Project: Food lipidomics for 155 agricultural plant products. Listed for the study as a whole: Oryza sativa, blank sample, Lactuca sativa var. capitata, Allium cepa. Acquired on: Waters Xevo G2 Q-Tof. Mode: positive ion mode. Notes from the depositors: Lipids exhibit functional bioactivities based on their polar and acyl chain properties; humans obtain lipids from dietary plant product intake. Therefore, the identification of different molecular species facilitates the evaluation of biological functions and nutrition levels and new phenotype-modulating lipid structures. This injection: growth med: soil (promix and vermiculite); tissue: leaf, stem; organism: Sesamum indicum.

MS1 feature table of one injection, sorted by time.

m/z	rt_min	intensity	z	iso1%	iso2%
158.154	10.68	3.9e2	-	-	-
956.908	10.68	2.8e2	-	-	-
147.931	10.68	9.5e2	-	-	-
914.854	10.68	7.9e2	1	81	-
954.941	10.68	6.6e2	-	-	-
151.125	10.68	4.6e2	-	-	-
986.914	10.68	3.9e2	-	-	-
207.160	10.68	3.0e2	-	-	-
978.880	10.69	3.4e2	-	-	-
953.897	10.69	1.1e3	-	-	-
391.290	10.69	1.0e3	-	-	-
536.436	10.69	3.5e2	-	-	-
892.522	10.69	3.3e2	-	-	-
149.027	10.70	8.2e2	-	-	-
871.569	10.70	1.6e3	-	-	-
450.353	10.70	3.6e2	-	-	-
936.897	10.70	3.2e2	-	-	-
338.343	10.70	2.8e2	-	-	-
979.879	10.70	8.4e2	1	53	-
151.119	10.70	4.7e2	-	-	-
915.884	10.70	4.0e2	-	-	-
188.956	10.71	6.2e2	-	-	-
149.932	10.72	9.8e2	-	-	-
1000.927	10.72	3.2e2	-	-	-
873.576	10.72	3.4e2	-	-	-
1128.072	10.73	3.7e2	-	-	-
129.104	10.73	3.6e2	-	-	-
891.533	10.73	3.4e2	-	-	-
139.120	10.73	4.3e2	-	-	-
981.867	10.73	3.4e2	-	-	-
962.907	10.73	2.9e2	-	-	-
1127.046	10.73	5.0e2	-	-	-
892.528	10.74	3.4e2	-	-	-
171.148	10.74	3.0e2	-	-	-
1128.060	10.75	3.4e2	-	-	-
1006.879	10.75	4.0e2	-	-	-
1048.911	10.75	2.9e2	-	-	-
758.559	10.75	2.9e2	-	-	-
1020.902	10.76	8.4e2	-	-	-
111.093	10.76	7.9e2	-	-	-
536.436	10.76	7.0e2	-	-	-
155.115	10.76	4.1e2	-	-	-
914.882	10.76	2.7e2	-	-	-
872.584	10.76	1.0e3	-	-	-
391.288	10.76	9.1e2	1	39	-
1067.743	10.76	5.7e2	-	-	-
427.378	10.76	3.9e2	-	-	-
301.215	10.76	3.5e2	-	-	-
1021.907	10.77	5.6e2	-	-	-
183.151	10.77	5.0e2	-	-	-
1127.072	10.77	3.4e2	-	-	-
129.101	10.77	4.8e2	-	-	-
167.033	10.77	4.4e2	-	-	-
536.446	10.78	3.3e2	-	-	-
235.167	10.78	2.9e2	-	-	-
1019.883	10.79	8.0e2	-	-	-
1127.048	10.79	2.8e2	-	-	-
894.535	10.79	2.7e2	-	-	-
155.120	10.79	3.0e2	-	-	-
1094.952	10.79	2.8e2	-	-	-
1521.118	10.80	4.5e2	-	-	-
758.589	10.80	3.5e2	-	-	-
149.021	10.80	9.2e2	-	-	-
980.874	10.81	6.0e2	-	-	-
392.282	10.81	3.6e2	-	-	-
102.091	10.81	3.0e2	-	-	-
142.121	10.81	2.7e2	-	-	-
1019.866	10.81	4.2e2	-	-	-
125.107	10.81	4.0e2	-	-	-
151.120	10.82	4.2e2	-	-	-
1520.120	10.82	3.8e2	-	-	-
979.887	10.83	9.8e2	-	-	-
1020.877	10.84	2.8e2	-	-	-
758.533	10.84	6.3e2	-	-	-
151.124	10.84	4.3e2	-	-	-
114.092	10.85	4.6e2	-	-	-
1521.061	10.85	4.6e2	-	-	-
111.092	10.85	6.5e2	-	-	-
279.158	10.85	6.0e2	-	-	-
125.110	10.85	5.5e2	-	-	-
862.859	10.86	6.9e2	-	-	-
756.548	10.86	3.1e2	-	-	-
149.929	10.86	8.7e2	-	-	-
988.932	10.86	3.8e2	-	-	-
863.863	10.87	6.8e2	1	25	-
199.169	10.87	6.0e2	-	-	-
188.960	10.87	7.2e2	-	-	-
1109.953	10.87	3.7e2	-	-	-
139.125	10.87	3.7e2	-	-	-
392.292	10.87	3.5e2	-	-	-
167.036	10.87	3.5e2	-	-	-
207.161	10.87	3.1e2	-	-	-
118.091	10.88	2.8e2	-	-	-
301.210	10.88	2.7e2	-	-	-
409.383	10.88	3.2e2	-	-	-
872.572	10.88	1.2e3	-	-	-
171.151	10.88	4.7e2	-	-	-
967.904	10.89	3.6e2	-	-	-
536.438	10.89	5.5e2	-	-	-
137.110	10.89	3.2e2	-	-	-
